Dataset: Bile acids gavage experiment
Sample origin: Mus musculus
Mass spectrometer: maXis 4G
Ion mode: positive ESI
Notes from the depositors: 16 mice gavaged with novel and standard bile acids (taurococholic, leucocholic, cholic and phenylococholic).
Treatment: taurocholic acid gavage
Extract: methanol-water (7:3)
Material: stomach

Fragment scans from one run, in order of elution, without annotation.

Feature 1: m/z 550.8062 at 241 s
229.1554 = 100; 370.2066 = 34; 505.2428 = 32; 261.1187 = 29; 242.1497 = 26; 120.0839 = 25; 316.1856 = 23; 147.0778 = 21; 129.1064 = 21; 483.2939 = 19; 217.1342 = 18; 86.1018 = 18; 244.0930 = 15; 548.3383 = 14; 355.2271 = 14; 526.3162 = 14; 245.1298 = 13; 488.2132 = 13; 211.1443 = 13; 230.1564 = 12; 359.1716 = 12; 353.1843 = 12

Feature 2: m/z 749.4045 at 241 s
187.1085 = 100; 739.4063 = 22; 457.2437 = 13; 188.1126 = 11; 626.3145 = 11; 358.2676 = 10; 573.3005 = 9; 747.3748 = 9; 376.2252 = 9; 740.4195 = 8; 300.1905 = 7; 213.1612 = 7; 261.1554 = 6; 86.1016 = 6; 242.1516 = 5; 460.2169 = 5; 180.0993 = 5; 244.1296 = 5; 227.1799 = 5; 185.1684 = 4; 228.1331 = 4; 498.2658 = 4

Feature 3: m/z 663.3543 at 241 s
213.1610 = 100; 312.2256 = 80; 185.1659 = 54; 302.1469 = 45; 663.3589 = 25; 136.0778 = 24; 425.7126 = 22; 447.2941 = 21; 475.2890 = 20; 465.2058 = 16; 313.2312 = 16; 235.1458 = 16; 214.1592 = 15; 303.1519 = 13; 197.1297 = 12; 263.1324 = 12; 426.2173 = 11; 186.1688 = 11; 325.1817 = 11; 372.1828 = 11; 215.1394 = 10; 539.2599 = 10

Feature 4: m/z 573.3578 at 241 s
120.0840 = 100; 297.1527 = 94; 315.1655 = 83; 86.1019 = 71; 201.1237 = 58; 202.0815 = 51; 287.1721 = 50; 228.1328 = 48; 129.1072 = 47; 110.0762 = 44; 217.1318 = 43; 171.1149 = 41; 185.1656 = 40; 298.1626 = 39; 197.1351 = 39; 146.1207 = 37; 136.0795 = 36; 240.1357 = 34; 143.1191 = 33; 229.1548 = 31; 173.1290 = 29; 181.0988 = 29

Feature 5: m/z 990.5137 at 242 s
990.5098 = 100; 614.3317 = 17; 372.1863 = 11; 794.4879 = 6; 988.5311 = 5; 615.3314 = 3; 325.1831 = 3; 373.1805 = 3; 204.0863 = 3; 987.5114 = 2; 354.1820 = 2; 207.0679 = 2; 650.3350 = 2; 681.3938 = 2; 130.0567 = 2; 819.4313 = 2; 795.4697 = 2; 213.1247 = 2; 377.1908 = 2; 910.5005 = 2; 796.4760 = 2; 986.4533 = 2

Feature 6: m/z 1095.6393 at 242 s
1095.6401 = 100; 526.3242 = 92; 570.3256 = 41; 527.3320 = 34; 867.4937 = 21; 868.4971 = 10; 571.3296 = 9; 849.4757 = 9; 780.4604 = 9; 553.2980 = 8; 457.2427 = 8; 639.4149 = 7; 781.4568 = 6; 505.2404 = 6; 207.0693 = 4; 869.4948 = 4; 542.3235 = 4; 244.1341 = 4; 526.2216 = 4; 499.2897 = 4; 508.3019 = 4; 1062.7842 = 4

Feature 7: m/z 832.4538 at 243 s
483.2891 = 100; 353.1818 = 54; 350.1713 = 54; 370.2068 = 51; 484.2953 = 31; 352.1955 = 30; 226.1165 = 28; 257.1238 = 26; 465.2792 = 25; 339.2032 = 20; 466.2671 = 18; 452.2877 = 16; 371.2140 = 14; 276.1301 = 14; 245.1288 = 13; 129.1025 = 12; 283.1375 = 12; 325.1846 = 11; 443.2303 = 11; 354.1770 = 11; 463.2547 = 11; 438.2657 = 11

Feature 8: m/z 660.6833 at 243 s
213.1634 = 100; 129.1059 = 56; 185.1664 = 54; 302.1477 = 52; 312.2292 = 46; 136.0780 = 33; 212.1033 = 29; 215.1389 = 28; 229.1520 = 28; 187.1084 = 27; 325.1823 = 24; 147.0800 = 22; 120.0859 = 21; 242.1560 = 18; 197.1270 = 18; 339.1994 = 17; 299.1748 = 16; 101.0752 = 16; 130.0672 = 15; 226.1161 = 15; 229.1195 = 15; 104.0549 = 14

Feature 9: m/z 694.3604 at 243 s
159.1149 = 100; 187.1095 = 48; 217.1185 = 21; 301.1498 = 19; 413.2407 = 16; 229.1557 = 13; 300.1901 = 11; 242.1467 = 9; 188.1127 = 8; 581.3655 = 8; 171.1114 = 7; 160.1157 = 7; 185.1670 = 7; 691.4109 = 7; 480.2786 = 7; 214.1217 = 6; 215.1423 = 6; 183.1535 = 5; 219.1119 = 5; 120.0834 = 5; 201.1237 = 5; 481.2769 = 5

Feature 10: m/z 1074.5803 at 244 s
1074.5892 = 100; 640.4055 = 49; 758.4113 = 25; 645.3205 = 19; 646.3318 = 15; 1072.4867 = 13; 478.2313 = 10; 229.1525 = 10; 759.4075 = 10; 815.4338 = 9; 436.1913 = 9; 943.4791 = 9; 452.2744 = 8; 435.1978 = 8; 641.4039 = 8; 731.4052 = 8; 270.1473 = 8; 320.1640 = 7; 944.4844 = 7; 683.3599 = 7; 1053.5546 = 7; 535.2807 = 7

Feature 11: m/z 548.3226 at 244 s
229.1555 = 100; 129.1062 = 33; 86.1012 = 30; 316.1895 = 27; 185.1276 = 24; 136.0797 = 22; 279.1349 = 21; 211.1439 = 20; 457.2441 = 17; 185.1687 = 17; 227.1749 = 16; 110.0748 = 16; 183.1508 = 15; 230.1577 = 13; 546.3218 = 13; 202.0870 = 13; 199.1822 = 12; 185.0943 = 12; 263.1364 = 11; 101.0730 = 11; 307.1277 = 11; 280.1676 = 11

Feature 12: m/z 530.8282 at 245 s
242.1499 = 100; 269.1606 = 86; 370.2076 = 44; 131.1206 = 36; 211.1445 = 29; 110.0760 = 27; 225.1221 = 27; 86.1013 = 26; 214.1566 = 25; 368.2263 = 20; 208.0969 = 17; 257.1231 = 16; 353.1800 = 15; 270.1619 = 14; 240.1009 = 13; 310.2099 = 13; 129.1060 = 12; 243.1520 = 12; 251.1505 = 11; 447.2691 = 11; 120.0840 = 11; 197.1323 = 10

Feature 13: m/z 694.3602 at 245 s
159.1149 = 100; 187.1093 = 87; 229.1550 = 44; 188.1112 = 21; 468.2824 = 19; 217.1166 = 19; 480.2801 = 18; 413.2348 = 17; 301.1519 = 17; 300.1889 = 16; 215.1386 = 14; 228.1343 = 14; 201.1206 = 13; 581.3622 = 12; 183.1515 = 12; 298.1765 = 12; 242.1496 = 12; 129.1042 = 10; 86.1016 = 9; 160.1235 = 9; 185.1671 = 9; 211.1428 = 8

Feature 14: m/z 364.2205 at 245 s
120.0848 = 100; 146.1191 = 16; 191.1181 = 10; 103.0593 = 10; 121.0872 = 8; 147.1189 = 4; 180.0993 = 3; 146.0928 = 3; 127.0229 = 2

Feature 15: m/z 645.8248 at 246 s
300.1912 = 100; 187.1086 = 96; 183.1503 = 54; 215.1389 = 53; 211.1426 = 40; 187.1481 = 40; 120.0845 = 25; 362.2090 = 21; 630.2539 = 17; 180.1046 = 17; 86.1026 = 16; 188.1119 = 14; 301.1875 = 14; 263.1385 = 13; 200.1432 = 12; 185.1706 = 12; 393.1772 = 11; 230.1125 = 11; 136.0746 = 11; 129.1050 = 11; 157.1382 = 11; 229.1608 = 10

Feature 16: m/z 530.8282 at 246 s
269.1600 = 100; 242.1497 = 98; 131.1209 = 45; 370.2074 = 43; 225.1232 = 25; 86.1015 = 24; 214.1558 = 23; 368.2271 = 22; 110.0750 = 22; 211.1444 = 18; 243.1505 = 17; 240.0993 = 16; 270.1633 = 14; 447.2713 = 14; 257.1243 = 13; 353.1837 = 13; 208.0999 = 12; 101.0746 = 11; 465.2806 = 11; 310.2114 = 10; 237.1353 = 9; 183.1484 = 8

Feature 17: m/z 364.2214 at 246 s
120.0841 = 100; 146.1197 = 29; 121.0860 = 14; 191.1179 = 7; 86.0998 = 4; 147.1209 = 3; 103.0574 = 3; 298.2048 = 2

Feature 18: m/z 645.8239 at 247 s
187.1091 = 100; 300.1899 = 88; 215.1396 = 34; 286.1740 = 27; 183.1516 = 24; 211.1451 = 23; 187.1448 = 16; 129.1057 = 15; 229.1574 = 15; 180.1029 = 14; 185.1640 = 13; 301.1954 = 13; 120.0827 = 13; 155.0860 = 12; 630.2483 = 12; 362.2120 = 12; 147.0799 = 12; 393.1677 = 10; 212.1545 = 10; 514.2888 = 10; 86.1017 = 10; 197.1251 = 9

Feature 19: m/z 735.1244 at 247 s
380.2513 = 100; 136.0790 = 27; 251.1028 = 25; 223.1059 = 14; 199.1444 = 11; 217.1206 = 10; 464.2146 = 10; 229.1548 = 9; 381.2588 = 9; 362.2073 = 9; 332.1576 = 8; 171.1510 = 7; 187.1105 = 7; 159.1164 = 6; 556.7637 = 6; 233.0915 = 6; 732.3943 = 5; 214.1209 = 5; 638.7947 = 5; 301.1520 = 4; 557.2629 = 4; 281.1126 = 4

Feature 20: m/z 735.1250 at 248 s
380.2506 = 100; 136.0776 = 38; 251.1020 = 17; 223.1079 = 15; 381.2538 = 14; 217.1170 = 11; 332.1593 = 10; 159.1164 = 9; 229.1555 = 5; 171.1487 = 5; 199.1442 = 5; 464.2137 = 4; 129.1051 = 4; 350.1695 = 4; 732.3719 = 3; 187.1088 = 3; 215.1392 = 3; 242.1482 = 3; 146.1205 = 3; 233.0935 = 2; 178.0887 = 2; 638.7905 = 2

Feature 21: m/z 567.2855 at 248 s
369.1776 = 100; 516.2416 = 94; 261.1195 = 89; 505.2358 = 84; 120.0839 = 68; 147.0780 = 62; 244.0941 = 56; 219.1123 = 42; 217.1307 = 41; 241.1157 = 41; 488.2133 = 41; 359.1723 = 36; 201.1242 = 36; 110.0776 = 35; 86.1043 = 30; 506.2390 = 29; 227.0675 = 29; 360.1562 = 28; 258.1471 = 28; 129.1047 = 27; 191.1199 = 27; 199.1810 = 24

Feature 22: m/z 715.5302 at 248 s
213.1600 = 100; 185.1659 = 78; 146.1203 = 35; 358.2672 = 18; 245.1852 = 15; 214.1631 = 11; 186.1669 = 11; 490.2614 = 7; 344.1949 = 6; 359.2696 = 6; 129.1048 = 5; 246.1458 = 5; 245.1277 = 5; 147.0809 = 4; 86.1009 = 4; 326.2390 = 3; 491.2631 = 3; 120.0838 = 3; 227.1753 = 3; 136.0792 = 2; 246.1922 = 2; 285.1557 = 2

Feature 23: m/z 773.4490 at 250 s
211.1444 = 100; 773.4536 = 95; 183.1496 = 51; 495.2832 = 40; 120.0829 = 35; 257.1487 = 35; 310.2086 = 33; 608.3774 = 32; 129.1033 = 30; 467.3006 = 28; 187.1452 = 25; 398.2355 = 24; 285.1526 = 21; 272.1237 = 21; 197.1310 = 21; 528.2592 = 21; 529.2695 = 20; 415.1801 = 19; 242.1481 = 19; 271.1807 = 19; 201.1234 = 18; 229.1499 = 18

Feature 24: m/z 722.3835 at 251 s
618.3232 = 100; 619.3249 = 37; 374.1548 = 31; 713.3569 = 21; 183.1486 = 19; 601.2976 = 15; 211.1458 = 15; 374.2003 = 12; 487.2388 = 11; 260.1637 = 10; 216.0977 = 10; 714.3588 = 9; 227.1070 = 8; 620.3265 = 8; 344.1554 = 8; 472.2155 = 7; 242.1516 = 7; 488.2265 = 6; 359.1694 = 6; 257.1279 = 6; 86.1016 = 6; 600.2738 = 6

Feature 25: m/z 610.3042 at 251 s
229.1541 = 100; 215.1392 = 18; 230.1574 = 12; 86.1020 = 11; 187.1445 = 10; 226.1186 = 9; 120.0848 = 9; 329.1245 = 8; 129.1046 = 7; 201.1265 = 7; 171.1178 = 6; 183.1504 = 4; 187.1127 = 4; 157.1327 = 4; 261.1560 = 4; 207.0999 = 4; 416.1603 = 4; 84.0870 = 4; 136.0801 = 4; 216.1379 = 3; 217.1340 = 3; 300.1681 = 3

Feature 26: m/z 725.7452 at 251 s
374.1541 = 100; 183.1497 = 81; 211.1457 = 69; 618.3232 = 62; 582.3594 = 49; 619.3273 = 31; 483.2917 = 28; 86.1015 = 19; 227.0990 = 18; 260.1572 = 16; 184.1552 = 16; 487.2287 = 15; 375.1640 = 15; 245.1253 = 15; 412.2522 = 14; 187.1065 = 13; 147.0794 = 13; 243.1107 = 12; 148.0644 = 11; 714.3574 = 11; 484.2954 = 11; 713.3539 = 10

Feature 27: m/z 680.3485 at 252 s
245.1113 = 100; 199.1453 = 94; 183.1506 = 76; 171.1512 = 62; 136.0788 = 61; 211.1446 = 54; 499.2521 = 51; 362.2053 = 47; 580.7728 = 31; 200.1458 = 23; 478.2194 = 21; 581.2811 = 20; 286.1722 = 18; 246.1153 = 17; 680.3536 = 15; 677.3728 = 14; 173.1279 = 13; 229.1513 = 13; 499.7460 = 12; 358.1968 = 11; 308.1970 = 11; 234.1112 = 11

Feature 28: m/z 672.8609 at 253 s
478.2256 = 100; 193.0816 = 66; 201.1253 = 65; 314.2087 = 48; 234.1086 = 44; 187.1081 = 36; 229.1537 = 35; 157.1374 = 28; 376.2204 = 26; 479.2341 = 26; 129.1008 = 24; 185.1282 = 23; 217.1337 = 23; 245.1255 = 22; 591.3113 = 22; 247.1092 = 21; 298.1753 = 21; 147.0782 = 20; 136.0786 = 20; 326.2052 = 19; 197.1265 = 19; 332.1552 = 18

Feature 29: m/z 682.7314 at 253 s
245.1122 = 100; 211.1440 = 51; 183.1498 = 48; 199.1446 = 43; 136.0795 = 24; 171.1507 = 20; 362.1962 = 11; 580.7777 = 11; 246.1210 = 9; 499.2510 = 8; 263.1392 = 7; 129.1024 = 7; 159.0907 = 7; 203.1203 = 6; 317.1805 = 6; 308.1958 = 6; 86.1011 = 6; 226.1176 = 6; 612.6881 = 5; 480.2769 = 5; 177.0541 = 5; 581.2788 = 5

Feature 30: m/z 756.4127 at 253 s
201.1244 = 100; 202.1275 = 12; 739.4136 = 9; 187.1105 = 9; 316.1840 = 8; 120.0831 = 6; 242.1518 = 5; 753.4905 = 5; 740.4120 = 5; 626.3234 = 5; 314.2045 = 5; 754.4580 = 4; 573.3023 = 4; 298.1880 = 4; 197.1281 = 4; 415.2202 = 4; 497.2285 = 3; 462.2592 = 3; 442.2022 = 3; 526.3134 = 3; 417.2092 = 3; 442.2659 = 3

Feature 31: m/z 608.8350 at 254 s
364.1840 = 100; 245.1271 = 85; 217.1335 = 83; 478.2299 = 83; 234.1090 = 48; 277.1915 = 36; 147.0796 = 32; 242.1480 = 29; 479.2320 = 25; 120.0849 = 25; 243.1702 = 23; 267.1354 = 22; 440.2540 = 21; 197.1299 = 20; 116.0748 = 18; 229.1539 = 18; 355.2302 = 18; 146.1224 = 17; 591.3232 = 17; 606.3205 = 17; 513.2657 = 16; 211.1470 = 16

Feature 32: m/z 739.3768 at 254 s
618.3224 = 100; 619.3289 = 24; 260.1608 = 19; 487.2345 = 18; 731.4120 = 17; 602.3017 = 16; 600.2766 = 12; 243.1356 = 12; 374.1996 = 11; 216.0976 = 11; 489.2345 = 11; 601.2925 = 11; 620.3270 = 10; 472.2080 = 10; 359.1698 = 10; 344.1543 = 10; 243.1117 = 9; 375.2000 = 8; 147.0825 = 8; 357.1761 = 8; 242.1490 = 7; 201.1230 = 7

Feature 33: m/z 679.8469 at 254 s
245.1142 = 100; 199.1437 = 59; 183.1513 = 53; 211.1442 = 44; 136.0785 = 30; 362.2074 = 23; 200.1484 = 19; 462.2658 = 16; 463.2734 = 15; 263.1359 = 13; 499.2466 = 13; 246.1135 = 11; 129.1038 = 11; 201.1262 = 10; 187.1077 = 10; 308.1978 = 10; 199.1202 = 9; 520.2631 = 9; 538.2776 = 9; 171.1474 = 8; 242.1862 = 8; 256.1410 = 8

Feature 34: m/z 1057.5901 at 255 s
538.2798 = 100; 480.2726 = 59; 1057.5930 = 39; 539.2900 = 37; 744.3903 = 29; 516.2904 = 26; 462.2650 = 20; 540.2821 = 15; 871.4956 = 14; 481.2773 = 13; 784.4620 = 10; 314.2136 = 10; 498.2891 = 9; 355.2637 = 9; 463.2701 = 8; 671.3731 = 8; 517.3074 = 7; 745.4171 = 7; 354.1684 = 7; 785.4640 = 6; 1053.5758 = 6; 204.0907 = 6

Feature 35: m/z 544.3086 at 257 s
263.1376 = 100; 217.1351 = 25; 120.0845 = 20; 264.1461 = 19; 245.1294 = 14; 211.1431 = 14; 257.1234 = 12; 364.1931 = 10; 214.1562 = 9; 534.1904 = 9; 370.2035 = 8; 129.1063 = 8; 240.1011 = 7; 483.2904 = 6; 215.1410 = 6; 155.0869 = 6; 481.2323 = 6; 353.1637 = 6; 367.1716 = 6; 337.2186 = 5; 242.1494 = 5; 197.1304 = 5

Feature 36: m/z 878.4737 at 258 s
618.3248 = 100; 619.3261 = 44; 878.4744 = 21; 359.1697 = 19; 614.3259 = 13; 487.2322 = 12; 374.2050 = 10; 601.3008 = 9; 261.1613 = 9; 243.1118 = 7; 747.3867 = 6; 501.2546 = 6; 620.3389 = 6; 376.1934 = 6; 245.1299 = 6; 354.1804 = 5; 480.2800 = 5; 375.2116 = 5; 260.1625 = 4; 488.2472 = 4; 357.1707 = 4; 731.3630 = 4

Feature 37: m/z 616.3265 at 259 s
614.3290 = 100; 354.1770 = 79; 501.2422 = 70; 226.1187 = 43; 243.1378 = 37; 242.1492 = 36; 487.2267 = 34; 243.1097 = 31; 359.1720 = 30; 601.2948 = 26; 376.1962 = 26; 260.1601 = 22; 586.3339 = 22; 357.1749 = 21; 217.1345 = 19; 245.1267 = 17; 339.1675 = 17; 488.2266 = 16; 503.2903 = 16; 374.2014 = 16; 597.3068 = 15; 226.0806 = 15

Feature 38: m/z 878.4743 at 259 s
618.3227 = 100; 619.3275 = 43; 614.3266 = 22; 878.4735 = 19; 480.2751 = 19; 359.1662 = 17; 374.2012 = 17; 265.1560 = 15; 487.2287 = 15; 441.2032 = 14; 354.1737 = 14; 177.0576 = 12; 620.3240 = 12; 601.2935 = 11; 615.3239 = 10; 217.1320 = 10; 243.1091 = 9; 501.2467 = 9; 602.2960 = 8; 261.1561 = 8; 226.1180 = 8; 360.1710 = 8

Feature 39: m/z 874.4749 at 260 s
618.3219 = 100; 614.3267 = 78; 480.2744 = 43; 615.3275 = 36; 619.3301 = 32; 616.3206 = 16; 481.2753 = 16; 374.1980 = 10; 620.3309 = 10; 498.2842 = 9; 501.2415 = 8; 354.1784 = 8; 601.2980 = 8; 462.2676 = 7; 616.8364 = 7; 487.2255 = 6; 731.4052 = 5; 359.1685 = 4; 132.1031 = 4; 350.1600 = 4; 538.2847 = 4; 550.7664 = 4

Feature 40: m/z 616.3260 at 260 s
614.3274 = 100; 354.1750 = 72; 501.2415 = 70; 226.1187 = 44; 359.1690 = 40; 487.2260 = 34; 243.1296 = 34; 242.1486 = 31; 357.1740 = 26; 586.3301 = 24; 260.1594 = 22; 502.2447 = 22; 601.2924 = 20; 339.1633 = 19; 374.1987 = 18; 376.1986 = 18; 355.1781 = 17; 245.1271 = 15; 132.0778 = 14; 217.1377 = 14; 473.2476 = 12; 488.2255 = 12

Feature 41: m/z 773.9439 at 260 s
480.2771 = 100; 481.2791 = 28; 462.2662 = 28; 498.2845 = 24; 499.2913 = 8; 516.2957 = 8; 126.0260 = 8; 463.2666 = 7; 482.2776 = 4; 337.2540 = 4; 355.2627 = 4; 500.2892 = 4; 517.2977 = 3; 464.2648 = 3

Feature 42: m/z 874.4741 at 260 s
618.3208 = 100; 614.3253 = 79; 619.3251 = 46; 615.3330 = 27; 480.2794 = 24; 481.2751 = 14; 462.2590 = 14; 616.3233 = 14; 616.8304 = 13; 498.2920 = 13; 374.2027 = 11; 501.2498 = 11; 482.2769 = 10; 487.2274 = 9; 617.3417 = 8; 354.1735 = 7; 601.2943 = 6; 533.3224 = 6; 621.3370 = 5; 86.0992 = 5; 463.2692 = 5; 505.2571 = 5

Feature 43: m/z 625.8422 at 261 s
426.2016 = 100; 623.0319 = 64; 245.1265 = 53; 217.1330 = 43; 182.0806 = 39; 622.0250 = 34; 427.2057 = 29; 618.3157 = 20; 136.0778 = 17; 501.2413 = 16; 257.1273 = 16; 226.1185 = 15; 86.1010 = 15; 614.3156 = 15; 329.1474 = 14; 330.1509 = 13; 599.3085 = 12; 354.1748 = 12; 165.0569 = 11; 215.1364 = 11; 246.1291 = 11; 624.0308 = 10

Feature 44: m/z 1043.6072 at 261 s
480.2712 = 100; 1031.5856 = 46; 516.2991 = 43; 538.2794 = 32; 1032.6052 = 27; 481.2796 = 26; 498.2879 = 15; 1033.5897 = 14; 539.2887 = 14; 533.3219 = 10; 482.2808 = 9; 514.2814 = 8; 532.2904 = 7; 499.2883 = 7; 462.2629 = 6; 399.2634 = 5; 516.2501 = 5; 496.2639 = 5; 534.3368 = 5; 540.2876 = 5; 1029.5806 = 5; 355.2504 = 4

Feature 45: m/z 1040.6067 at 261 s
480.2750 = 100; 1031.5946 = 74; 481.2770 = 54; 1032.5894 = 43; 498.2880 = 38; 516.2924 = 30; 1033.5988 = 27; 538.2744 = 22; 514.2774 = 18; 533.3221 = 15; 462.2677 = 15; 482.2737 = 15; 499.2595 = 13; 1034.5834 = 11; 517.2992 = 11; 1035.5817 = 9; 1037.5967 = 9; 522.2736 = 9; 315.2053 = 8; 499.2912 = 8; 378.1880 = 8; 220.1684 = 7

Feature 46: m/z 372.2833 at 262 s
86.1015 = 100; 146.1206 = 26; 199.1802 = 11; 87.1026 = 5; 145.0836 = 3; 169.0776 = 3; 213.1037 = 3; 356.0395 = 2; 167.0795 = 2

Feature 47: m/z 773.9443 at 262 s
480.2757 = 100; 481.2778 = 32; 498.2852 = 25; 462.2659 = 20; 516.2927 = 12; 482.2751 = 9; 463.2674 = 7; 499.2881 = 7; 517.2928 = 5; 187.1081 = 3; 355.2661 = 3; 500.2902 = 3; 496.2646 = 3; 483.2794 = 2; 464.2622 = 2; 337.2560 = 2

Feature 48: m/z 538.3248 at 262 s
148.0064 = 100; 520.2662 = 63; 502.2557 = 57; 242.1492 = 36; 269.1586 = 30; 484.2437 = 17; 503.2596 = 17; 521.2752 = 14; 482.2838 = 13; 385.2089 = 12; 131.1216 = 11; 225.1241 = 11; 413.2703 = 10; 504.2566 = 10; 480.2816 = 8; 211.1403 = 8; 86.1018 = 8; 464.2671 = 8; 229.1517 = 7; 394.2713 = 7; 483.2755 = 6; 243.1517 = 6

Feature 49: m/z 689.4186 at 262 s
259.1302 = 100; 350.1720 = 93; 217.1344 = 92; 245.1281 = 57; 227.1751 = 45; 183.1505 = 42; 242.1539 = 30; 246.1289 = 29; 199.1806 = 28; 351.1689 = 26; 478.2233 = 21; 253.1147 = 17; 211.1415 = 16; 308.2006 = 16; 147.0775 = 15; 234.1100 = 14; 304.1375 = 13; 284.1351 = 13; 121.0700 = 13; 136.0796 = 13; 464.2623 = 12; 129.1079 = 12

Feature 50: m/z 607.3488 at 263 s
242.1506 = 100; 370.2089 = 83; 483.2881 = 63; 243.1346 = 43; 359.1678 = 40; 342.2390 = 39; 596.3759 = 38; 487.2313 = 36; 260.1588 = 34; 355.2349 = 30; 86.1014 = 29; 214.1570 = 27; 484.2964 = 27; 243.1068 = 26; 357.1804 = 26; 376.1943 = 25; 211.1453 = 24; 466.2644 = 22; 217.1364 = 21; 374.2057 = 20; 120.0838 = 20; 257.1225 = 20

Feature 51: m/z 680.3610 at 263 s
478.2325 = 100; 316.1630 = 51; 234.1097 = 46; 479.2282 = 36; 147.0789 = 33; 480.2740 = 32; 217.1345 = 23; 245.1284 = 21; 591.3094 = 19; 229.1583 = 16; 130.0550 = 15; 528.2628 = 14; 481.2709 = 13; 86.1023 = 13; 656.3475 = 11; 328.2202 = 11; 217.0792 = 11; 462.2753 = 11; 568.2748 = 11; 254.1108 = 10; 213.1334 = 10; 247.1465 = 9

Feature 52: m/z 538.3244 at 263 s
148.0064 = 100; 502.2594 = 60; 520.2687 = 48; 201.1237 = 31; 484.2466 = 27; 242.1496 = 22; 503.2600 = 16; 521.2682 = 14; 173.1287 = 14; 269.1625 = 13; 482.2838 = 13; 413.2645 = 11; 385.2090 = 10; 128.0203 = 9; 504.2541 = 9; 464.2676 = 8; 395.2581 = 7; 211.1435 = 7; 225.1216 = 7; 131.1239 = 6; 480.2770 = 6; 110.0749 = 6

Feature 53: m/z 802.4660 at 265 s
489.2709 = 100; 490.2717 = 39; 480.2800 = 13; 173.1332 = 9; 392.2127 = 8; 314.2079 = 7; 491.2693 = 7; 201.1220 = 7; 462.2706 = 7; 376.1846 = 7; 136.0818 = 5; 411.2605 = 5; 393.2267 = 4; 199.1824 = 4; 602.3564 = 4; 292.1293 = 4; 802.4766 = 4; 195.1159 = 4; 211.1451 = 4; 120.0867 = 4; 86.1016 = 4; 126.0604 = 4

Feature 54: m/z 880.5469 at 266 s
526.3228 = 100; 880.5482 = 81; 652.4003 = 62; 298.1762 = 38; 527.3237 = 34; 242.1497 = 34; 653.4038 = 29; 229.1558 = 24; 316.1856 = 24; 539.3137 = 19; 618.3212 = 18; 565.3677 = 17; 355.2353 = 15; 452.2858 = 14; 528.3281 = 11; 639.4030 = 10; 327.2373 = 8; 634.3925 = 8; 619.3279 = 8; 228.1680 = 8; 299.1805 = 8; 878.4792 = 6

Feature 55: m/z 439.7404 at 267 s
177.0556 = 100; 229.1542 = 85; 242.1496 = 31; 298.1761 = 27; 183.1501 = 25; 86.1019 = 22; 211.1458 = 20; 265.1562 = 17; 316.1913 = 15; 185.0942 = 12; 280.1621 = 10; 230.1553 = 8; 157.0983 = 8; 197.1284 = 7; 143.1206 = 6; 359.1651 = 6; 145.0328 = 6; 120.0842 = 6; 299.1769 = 6; 339.2035 = 5; 226.1196 = 5; 311.2083 = 5

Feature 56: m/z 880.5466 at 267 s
526.3214 = 100; 652.4012 = 61; 880.5494 = 60; 298.1745 = 30; 527.3250 = 30; 242.1494 = 25; 653.4055 = 22; 229.1548 = 20; 316.1863 = 18; 355.2325 = 17; 539.3179 = 16; 565.3692 = 15; 452.2850 = 13; 639.4028 = 10; 634.3953 = 10; 618.3226 = 9; 624.4039 = 7; 327.2369 = 7; 211.1441 = 7; 566.3717 = 6; 537.3740 = 5; 228.1709 = 5

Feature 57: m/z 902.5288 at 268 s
902.5340 = 100; 480.2724 = 11; 207.0643 = 10; 201.1263 = 10; 471.2579 = 8; 226.1201 = 6; 496.2687 = 6; 462.2588 = 6; 229.1557 = 6; 376.1933 = 5; 197.1312 = 5; 572.2522 = 5; 583.2987 = 5; 185.1323 = 5; 619.3349 = 5; 227.1454 = 5; 586.3192 = 5; 296.1622 = 5; 386.1740 = 5; 520.2733 = 5; 177.0582 = 5; 246.1356 = 4

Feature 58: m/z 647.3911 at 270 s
229.1547 = 100; 316.1857 = 25; 230.1571 = 13; 526.3210 = 13; 298.1745 = 13; 527.3237 = 7; 185.0935 = 6; 120.0839 = 6; 280.1640 = 5; 638.3561 = 4; 639.4125 = 4; 542.2965 = 4; 211.1454 = 4; 200.1039 = 3; 317.1880 = 3; 136.0805 = 3; 299.1780 = 3; 610.3511 = 3; 132.1072 = 3; 543.2998 = 3; 384.2229 = 3; 507.2543 = 3

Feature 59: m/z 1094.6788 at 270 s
1094.6820 = 100; 526.3223 = 100; 866.5308 = 39; 569.3660 = 32; 527.3230 = 26; 639.4129 = 17; 456.2770 = 13; 867.5323 = 13; 570.3701 = 10; 496.2735 = 9; 316.1839 = 8; 528.3356 = 6; 541.3654 = 6; 779.5081 = 6; 780.5006 = 6; 868.5334 = 6; 848.5235 = 5; 457.2848 = 5; 640.4116 = 5; 542.3652 = 4; 298.1722 = 4; 463.2663 = 4

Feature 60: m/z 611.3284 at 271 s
166.0887 = 100; 299.1688 = 64; 120.0816 = 57; 279.1716 = 54; 271.1759 = 53; 86.1016 = 50; 307.1261 = 47; 435.1836 = 42; 186.0896 = 34; 211.1443 = 30; 217.1367 = 29; 279.1399 = 27; 136.0779 = 25; 272.1787 = 24; 183.1520 = 22; 464.2453 = 20; 509.2943 = 18; 272.1223 = 18; 324.2278 = 17; 173.1286 = 17; 280.1705 = 16; 129.1067 = 16

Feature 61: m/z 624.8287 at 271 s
622.0273 = 100; 623.0316 = 26; 618.3229 = 25; 516.2393 = 20; 369.1764 = 18; 619.3282 = 10; 242.1484 = 9; 601.3029 = 9; 241.1196 = 8; 601.3324 = 8; 243.1081 = 8; 487.2290 = 7; 359.1709 = 7; 517.2501 = 7; 374.1983 = 7; 260.1608 = 5; 243.1363 = 5; 376.1985 = 5; 488.2411 = 5; 245.1293 = 5; 213.1238 = 4; 279.1329 = 4

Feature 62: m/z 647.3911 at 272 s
229.1548 = 100; 316.1854 = 15; 526.3195 = 13; 230.1569 = 10; 298.1751 = 8; 527.3232 = 5; 317.1923 = 4; 313.1859 = 4; 280.1637 = 4; 185.0939 = 4; 211.1445 = 3; 414.2346 = 3; 640.4036 = 3; 639.4006 = 3; 637.3782 = 3; 200.1035 = 2; 525.2626 = 2; 183.1479 = 2; 231.1615 = 2; 508.3093 = 2

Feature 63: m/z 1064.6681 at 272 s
1064.6683 = 100; 526.3197 = 96; 836.5272 = 37; 539.3511 = 32; 527.3281 = 31; 426.2696 = 19; 837.5262 = 16; 639.4075 = 13; 749.4957 = 12; 540.3505 = 9; 528.3276 = 8; 427.2743 = 7; 511.3550 = 7; 640.4074 = 6; 818.5159 = 6; 819.5162 = 5; 880.5613 = 4; 313.1893 = 4; 480.2723 = 4; 723.4470 = 4; 398.2728 = 4; 636.4069 = 4
